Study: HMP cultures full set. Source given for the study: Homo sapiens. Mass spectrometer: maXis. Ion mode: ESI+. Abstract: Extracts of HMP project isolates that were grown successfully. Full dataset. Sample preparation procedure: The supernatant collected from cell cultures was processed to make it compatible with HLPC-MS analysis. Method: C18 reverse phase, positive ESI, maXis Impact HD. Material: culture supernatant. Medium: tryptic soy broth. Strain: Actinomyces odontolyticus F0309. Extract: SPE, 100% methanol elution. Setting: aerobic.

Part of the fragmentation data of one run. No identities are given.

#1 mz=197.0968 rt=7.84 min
mz,intensity
197.096,100
190.956,11
172.917,9
167.918,5
154.046,19
141.113,10
139.088,8

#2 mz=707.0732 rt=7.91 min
mz,intensity
707.070,100
667.445,2
594.473,2
593.468,2
565.447,1
448.897,1
446.248,2
445.078,2
431.029,3
411.790,2
373.046,5
372.046,2
370.762,1
357.021,3
356.016,3
355.041,2
342.720,1
337.225,2
299.026,2
287.964,2
284.971,2
284.772,1
271.285,2
268.956,3
266.966,3
248.945,2
240.851,1
225.009,4
224.028,2
223.031,4
207.067,2
181.064,1
167.022,2
151.995,2
107.955,2
95.058,2

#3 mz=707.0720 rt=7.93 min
mz,intensity
707.071,100
694.227,1
498.828,1
449.061,2
447.059,5
445.060,3
432.006,1
431.024,2
430.028,3
428.147,1
373.053,2
373.013,1
372.053,1
371.055,3
367.865,1
358.012,2
357.021,4
354.996,1
321.757,1
301.022,4
300.017,3
299.018,3
285.968,3
283.003,2
248.932,1
240.070,1
227.003,2
226.012,2
225.006,3
224.771,1
224.032,2
223.030,2
210.968,2
207.004,1
193.076,1
167.026,2

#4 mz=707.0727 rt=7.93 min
mz,intensity
707.072,100
594.466,2
593.465,4
540.134,1
432.121,1
432.025,2
431.021,2
430.034,2
423.044,2
375.035,2
374.077,2
373.032,2
372.047,5
371.036,3
359.980,2
358.985,1
357.022,2
355.027,5
300.023,2
299.049,2
299.020,3
286.968,2
284.974,2
283.990,2
268.934,1
267.957,2
264.991,1
264.154,2
242.075,1
240.845,1
226.860,2
225.026,5
223.029,2
140.969,2
134.959,2
90.958,2

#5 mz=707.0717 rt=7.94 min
mz,intensity
707.068,100
669.858,4
662.791,5
619.835,5
594.482,3
593.446,7
564.546,3
537.094,4
512.809,3
452.664,4
447.052,6
431.022,10
419.091,4
399.202,4
385.688,5
374.056,4
373.038,4
372.053,8
371.047,3
363.105,4
358.972,4
357.021,3
355.045,6
354.991,6
301.008,4
289.070,4
285.762,3
282.995,3
274.928,5
266.959,4
248.030,7
239.875,3
225.002,4
224.027,6
190.880,4
178.933,4

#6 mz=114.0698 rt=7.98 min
mz,intensity
114.069,100
111.492,13
92.931,10

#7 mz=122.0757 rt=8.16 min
mz,intensity
122.076,28
112.017,5
106.053,8
105.050,100
104.948,6
103.034,14

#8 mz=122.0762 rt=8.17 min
mz,intensity
122.076,22
106.051,10
105.050,100
83.042,6
79.036,4

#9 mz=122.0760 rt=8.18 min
mz,intensity
122.076,45
106.045,3
105.052,100

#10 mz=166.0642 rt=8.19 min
mz,intensity
166.064,57
148.048,5
139.103,5
139.064,7
131.016,5
125.067,3
124.067,22
120.060,100
118.079,6
118.053,6
111.060,6
103.029,5
83.044,7

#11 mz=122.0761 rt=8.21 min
mz,intensity
122.077,27
118.923,6
106.054,5
105.050,100
105.014,6
103.032,6
94.049,9
94.040,6

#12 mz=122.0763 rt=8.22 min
mz,intensity
122.078,18
106.975,8
106.052,5
105.050,100
103.033,7
80.036,9
79.036,19

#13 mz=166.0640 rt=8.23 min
mz,intensity
166.067,38
149.040,10
121.064,8
121.045,5
120.061,100
119.920,5
103.033,10
83.037,5

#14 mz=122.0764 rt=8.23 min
mz,intensity
122.074,12
106.943,2
105.051,100
103.036,3
79.037,7

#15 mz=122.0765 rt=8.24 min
mz,intensity
122.077,35
107.058,4
105.052,100
104.039,4
93.050,3

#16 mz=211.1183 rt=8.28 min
mz,intensity
211.117,100
188.103,12
183.125,5
171.101,15
168.114,7
152.049,6
132.066,9
111.077,10
109.083,8
98.041,10
86.072,8

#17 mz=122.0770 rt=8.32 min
mz,intensity
122.076,20
106.055,3
105.051,100
105.030,4
79.034,4

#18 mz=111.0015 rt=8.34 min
mz,intensity
106.994,40
105.994,54
100.990,19
99.992,16
97.989,16
96.991,100
90.988,9
88.984,32
87.987,46
86.988,17
83.981,19

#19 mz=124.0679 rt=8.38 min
mz,intensity
124.067,100
115.943,7
106.056,9
104.038,6

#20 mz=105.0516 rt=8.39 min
mz,intensity
105.052,100
79.035,12

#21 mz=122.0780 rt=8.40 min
mz,intensity
122.077,43
105.054,100
103.035,4

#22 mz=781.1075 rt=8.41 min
mz,intensity
781.109,100
448.073,1
447.077,2
446.080,1
445.076,2
431.044,3
430.047,3
429.043,4
373.060,6
372.060,11
371.058,12
358.031,2
357.028,3
356.047,2
355.031,4
301.027,1
300.023,1
299.033,4
297.051,4
286.983,4
285.979,3
284.980,4
284.791,2
281.024,1
269.940,1
267.965,2
239.071,1
227.013,2
226.014,3
225.038,2
225.015,4
224.036,3
223.040,4
167.034,3
149.020,1
91.042,1

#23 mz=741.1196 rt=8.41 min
mz,intensity
700.992,4
504.051,6
503.051,12
429.043,22
415.000,16
359.993,13
358.989,13
358.029,5
356.017,5
355.028,6
344.943,17
326.926,4
301.026,7
300.029,20
299.031,100
284.981,15
282.991,5
282.028,5
281.016,14
267.973,4
266.971,4
241.067,4
239.066,27
226.994,6
226.017,6
225.016,23
221.057,8
208.990,4
207.004,6
169.039,4
167.035,21
165.053,4
151.007,6
149.025,15
147.046,10
91.040,5

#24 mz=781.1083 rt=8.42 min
mz,intensity
781.108,100
763.906,2
505.062,2
503.064,2
447.062,3
446.078,3
445.050,2
431.033,3
430.056,3
402.690,2
373.059,10
372.060,8
371.057,8
361.015,2
359.002,2
357.029,6
356.031,2
355.031,5
349.156,2
324.965,2
302.029,2
301.025,4
299.032,10
298.054,4
285.977,3
284.973,3
260.098,2
258.863,2
229.016,2
225.029,2
224.053,2
223.035,6
221.055,2
167.034,3
147.045,3
92.042,2

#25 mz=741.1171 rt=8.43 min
mz,intensity
571.146,6
505.046,15
504.050,13
503.051,20
476.113,5
474.942,8
436.842,5
431.060,5
430.040,17
429.043,23
415.994,13
414.997,27
360.986,5
359.048,6
358.998,22
358.957,6
357.042,5
356.035,13
355.036,11
355.005,8
346.942,5
344.941,6
303.002,6
301.026,14
300.029,17
299.031,100
282.998,12
281.021,7
268.943,5
239.067,36
227.002,6
225.021,14
221.086,7
190.873,6
167.038,18
149.026,11

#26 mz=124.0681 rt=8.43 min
mz,intensity
124.069,100
106.055,22
105.054,4
82.030,4

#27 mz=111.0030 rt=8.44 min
mz,intensity
108.996,5
106.995,51
105.998,100
101.929,4
99.994,7
98.990,11
97.991,34
97.080,10
96.991,62
96.965,8
87.989,50
78.982,11

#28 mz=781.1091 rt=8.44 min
mz,intensity
781.115,100
778.500,9
726.935,16
665.859,9
610.297,10
525.039,10
451.832,10
446.081,10
444.301,10
430.043,9
424.769,10
411.754,9
371.971,11
371.068,19
358.710,10
357.032,10
342.746,9
337.052,9
324.786,10
300.029,10
299.030,9
291.191,9
286.978,15
248.970,9
225.013,9
224.033,10
223.038,21
218.051,11
206.853,16
184.869,19
171.043,10
154.078,11
134.988,18
122.074,12
98.974,9
90.956,12

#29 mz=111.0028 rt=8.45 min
mz,intensity
106.997,20
105.998,100
97.988,13
96.994,91
87.988,69
83.044,7
79.982,11
78.982,10

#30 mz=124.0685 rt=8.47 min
mz,intensity
124.069,100
106.051,14
105.938,6
83.045,5

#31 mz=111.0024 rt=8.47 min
mz,intensity
106.995,5
105.997,100
97.994,11
97.085,9
96.997,29
94.014,7
87.989,31

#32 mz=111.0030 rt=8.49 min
mz,intensity
107.001,11
105.998,41
100.001,7
97.990,41
96.992,100
88.123,7
87.988,67
75.916,6

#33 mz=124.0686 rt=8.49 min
mz,intensity
124.069,100
115.946,3
106.055,8
84.031,3
83.042,4

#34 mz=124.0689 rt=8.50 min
mz,intensity
124.069,100
106.060,17
83.044,6

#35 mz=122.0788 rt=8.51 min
mz,intensity
122.079,26
105.053,100
105.032,5
103.039,4
79.034,7

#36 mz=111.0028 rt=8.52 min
mz,intensity
109.002,20
105.999,64
101.930,14
97.990,42
96.992,100
95.994,13
88.987,13
87.987,75
78.984,75

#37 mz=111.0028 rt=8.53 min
mz,intensity
108.996,11
105.999,43
102.071,14
99.994,17
98.991,19
96.992,100
88.987,19
87.987,12
87.968,5

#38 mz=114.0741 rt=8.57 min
mz,intensity
114.075,100
97.049,15
74.921,5

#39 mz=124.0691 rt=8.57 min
mz,intensity
124.070,100
112.021,3
106.054,23
97.033,4

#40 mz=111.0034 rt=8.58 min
mz,intensity
105.999,22
97.980,11
96.994,100
88.983,12
87.988,61
